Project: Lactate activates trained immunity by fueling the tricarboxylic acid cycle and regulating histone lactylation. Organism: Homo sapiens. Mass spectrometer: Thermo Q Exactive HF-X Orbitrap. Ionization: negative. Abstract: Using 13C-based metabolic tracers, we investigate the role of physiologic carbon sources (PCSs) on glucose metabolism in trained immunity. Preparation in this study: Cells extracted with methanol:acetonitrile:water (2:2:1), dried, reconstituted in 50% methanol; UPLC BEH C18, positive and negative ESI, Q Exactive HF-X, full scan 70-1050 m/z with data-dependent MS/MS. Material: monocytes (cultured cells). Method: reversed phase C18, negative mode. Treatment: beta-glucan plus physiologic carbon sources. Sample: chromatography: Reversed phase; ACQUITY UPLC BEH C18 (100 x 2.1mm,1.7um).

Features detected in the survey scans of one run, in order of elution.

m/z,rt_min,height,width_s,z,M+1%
266.089,3.00,1.3e4,6,-,-
236.093,3.00,1.1e4,8,-,-
322.950,3.01,2.5e5,6,1,8
182.046,3.01,1.2e5,5,1,8
375.983,3.01,1.3e4,7,-,-
138.056,3.02,1.7e4,8,-,-
288.970,3.02,1.3e4,6,-,-
164.035,3.02,1.1e4,7,-,-
145.051,3.02,1.4e4,3,-,-
174.956,3.03,2.4e5,7,-,-
221.093,3.04,2.6e4,5,-,-
165.056,3.04,1.9e4,6,-,-
208.114,3.06,2.1e5,5,1,11
265.119,3.06,1.8e4,5,-,-
316.151,3.06,1.7e4,5,-,-
276.101,3.06,1.0e4,6,-,-
231.044,3.06,1.0e5,5,1,7
255.044,3.06,2.0e4,5,-,-
207.108,3.06,1.2e4,4,-,-
167.056,3.07,1.7e4,25,-,-
264.054,3.08,2.0e4,6,-,-
105.019,3.08,1.5e4,16,-,-
116.051,3.09,1.7e4,6,-,-
204.080,3.09,1.0e4,5,-,-
122.025,3.10,7.6e4,9,-,-
333.040,3.10,2.5e4,6,1,13
271.070,3.10,6.1e4,6,-,-
349.013,3.10,4.4e4,6,1,15
335.092,3.10,1.7e4,4,-,-
429.154,3.10,1.7e4,4,1,33
145.051,3.10,1.4e4,5,-,-
261.041,3.10,1.3e4,5,-,-
167.021,3.10,1.1e4,41,-,-
507.096,3.10,1.1e4,5,1,35
112.052,3.11,1.5e5,2,-,-
240.871,3.11,1.2e5,67,-,-
328.955,3.11,1.5e4,5,-,-
166.051,3.11,1.2e4,10,-,-
417.000,3.11,1.0e4,7,-,-
154.948,3.12,4.0e4,37,-,-
124.007,3.13,1.8e5,15,-,-
271.075,3.13,4.7e4,6,1,15
572.115,3.13,1.0e4,3,-,-
263.097,3.14,8.6e4,14,1,12
281.107,3.14,3.5e4,14,1,15
246.044,3.14,2.2e4,6,-,-
135.031,3.14,1.6e4,6,-,-
233.086,3.15,1.0e4,12,-,-
188.035,3.15,9.4e3,6,-,-
124.007,3.17,2.0e5,7,-,-
112.052,3.17,1.3e5,6,-,-
304.914,3.17,1.2e4,36,-,-
167.056,3.18,1.8e4,50,-,-
247.028,3.20,9.7e3,6,-,-
146.961,3.21,4.7e4,33,-,-
227.013,3.21,2.0e4,6,-,-
236.025,3.21,9.8e3,6,-,-
235.021,3.23,1.4e5,5,-,-
204.067,3.23,3.3e4,5,1,15
237.017,3.23,1.1e4,5,-,-
273.091,3.25,1.6e4,11,-,-
102.949,3.27,3.5e4,26,-,-
243.135,3.27,2.8e4,5,-,-
135.031,3.27,1.6e4,8,-,-
124.007,3.28,2.1e5,3,-,-
292.119,3.28,2.1e4,5,-,-
310.115,3.28,1.5e4,5,-,-
196.894,3.28,9.8e3,37,-,-
411.127,3.29,1.5e4,3,-,-
126.003,3.30,1.0e4,31,-,-
112.052,3.31,1.4e5,9,-,-
582.191,3.32,3.1e4,5,1,29
122.025,3.32,6.4e4,3,-,-
263.016,3.32,1.0e4,5,-,-
186.114,3.34,4.1e4,5,1,11
263.067,3.34,1.6e4,4,-,-
145.051,3.34,1.4e4,5,-,-
299.044,3.34,9.5e3,4,-,-
274.039,3.34,1.9e4,5,-,-
135.031,3.34,1.6e4,11,-,-
229.156,3.35,1.7e4,5,-,-
220.098,3.35,1.3e4,8,-,-
105.019,3.35,1.2e4,3,-,-
188.039,3.39,9.3e4,1,-,-
207.051,3.39,1.9e4,206,-,-
280.086,3.39,1.4e4,4,-,-
74.025,3.39,1.7e4,4,-,-
146.939,3.40,1.3e5,42,-,-
130.087,3.40,9.4e4,26,-,-
263.103,3.40,8.6e4,4,1,13
212.093,3.40,2.1e4,5,-,-
260.054,3.40,1.5e4,4,-,-
246.044,3.40,1.3e4,5,-,-
145.062,3.41,1.1e4,43,-,-
94.981,3.42,5.9e4,4,-,-
188.039,3.42,1.9e5,3,1,9
146.961,3.43,5.0e4,20,-,-
112.052,3.44,1.5e5,11,-,-
278.070,3.44,4.4e4,6,-,-
172.098,3.44,3.0e4,5,1,12
369.134,3.44,1.8e4,5,1,16
196.011,3.44,1.7e4,4,-,-
161.046,3.44,3.9e4,21,-,-
242.943,3.44,1.5e4,35,-,-
75.009,3.45,6.9e4,5,-,-
145.051,3.47,1.3e4,2,-,-
355.024,3.47,1.1e4,5,-,-
151.026,3.47,5.4e4,4,-,-
230.882,3.47,1.5e4,34,-,-
122.025,3.48,7.3e4,13,-,-
94.981,3.49,5.4e4,2,-,-
283.082,3.49,1.8e4,4,1,17
170.082,3.51,1.1e4,5,-,-
94.981,3.52,5.9e4,2,-,-
190.898,3.52,4.7e4,4,-,-
192.895,3.52,2.6e4,4,-,-
102.949,3.53,3.4e4,7,-,-
212.002,3.53,1.4e4,4,-,-
272.926,3.53,2.9e4,4,-,-
75.009,3.54,6.8e4,3,-,-
274.923,3.54,4.2e4,4,-,-
218.049,3.54,2.3e4,4,-,-
244.065,3.54,2.1e4,4,-,-
153.019,3.55,2.0e4,5,-,-
276.920,3.55,2.0e4,4,-,-
112.052,3.55,1.4e5,2,-,-
266.070,3.55,1.1e4,5,-,-
188.994,3.55,1.1e4,6,-,-
153.031,3.55,1.0e4,5,-,-
124.007,3.56,1.9e5,4,-,-
134.047,3.56,8.8e4,6,1,6
294.084,3.56,6.7e4,4,1,11
248.079,3.56,5.2e4,4,1,11
284.055,3.56,3.3e4,4,1,10
140.986,3.56,2.5e4,9,-,-
126.905,3.56,1.4e4,104,-,-
170.871,3.56,9.8e3,32,-,-
129.976,3.57,1.7e4,32,-,-
246.044,3.57,1.3e4,4,-,-
243.044,3.58,2.3e5,4,1,9
189.858,3.58,1.6e4,35,-,-
112.052,3.59,1.6e5,5,-,-
145.051,3.59,1.6e4,7,-,-
320.886,3.59,1.6e4,37,-,-
135.031,3.59,1.4e4,5,-,-
160.041,3.59,1.0e4,6,-,-
126.881,3.60,1.1e4,35,-,-
112.986,3.61,1.8e5,30,-,-
102.949,3.61,3.5e4,2,-,-
229.156,3.62,5.4e4,4,1,12
104.954,3.62,1.1e4,22,-,-
94.981,3.62,5.3e4,4,-,-
180.900,3.62,1.8e4,24,-,-
201.113,3.62,1.4e4,21,-,-
220.853,3.62,1.3e4,33,-,-
140.986,3.63,2.3e4,5,-,-
227.140,3.64,4.0e4,17,1,13
102.957,3.64,3.3e4,31,-,-
146.966,3.64,1.3e4,19,-,-
119.947,3.64,9.8e3,23,-,-
240.911,3.65,5.9e4,37,-,-
194.093,3.65,1.0e4,3,-,-
136.910,3.65,9.9e3,31,-,-
102.949,3.67,3.3e4,7,-,-
183.005,3.67,2.5e4,4,-,-
137.072,3.67,1.0e4,4,-,-
234.915,3.68,4.0e4,4,-,-
184.098,3.68,1.5e4,4,-,-
242.908,3.68,1.2e4,4,-,-
309.058,3.68,9.8e3,5,-,-
232.918,3.69,4.0e4,4,-,-
236.912,3.69,1.2e4,5,-,-
274.039,3.70,1.5e4,3,-,-
322.060,3.70,1.5e4,5,-,-
159.103,3.70,1.4e4,4,-,-
217.995,3.71,3.2e4,4,-,-
105.019,3.71,1.6e4,10,-,-
75.009,3.72,8.0e4,27,-,-
122.025,3.72,7.8e4,3,-,-
112.052,3.72,1.6e5,5,-,-
124.040,3.72,6.5e4,70,-,-
884.079,3.72,1.3e4,6,-,-
806.636,3.72,1.0e4,4,-,-
191.020,3.73,3.7e4,4,-,-
96.960,3.73,3.4e4,19,-,-
133.014,3.73,2.3e4,27,-,-
145.051,3.73,1.6e4,4,-,-
803.126,3.73,1.3e4,4,2,79
868.106,3.73,1.3e4,6,-,-
136.040,3.73,1.0e4,97,-,-
145.087,3.73,1.0e4,4,-,-
323.088,3.74,1.7e5,4,1,14
806.135,3.74,6.8e4,5,1,31
218.049,3.74,4.2e4,3,-,-
96.970,3.74,3.7e4,4,-,-
87.130,3.74,3.3e4,3,-,-
246.044,3.74,3.2e4,4,1,9
811.113,3.74,2.5e4,3,2,53
330.919,3.74,1.2e4,6,1,34
838.074,3.74,1.2e4,5,1,42
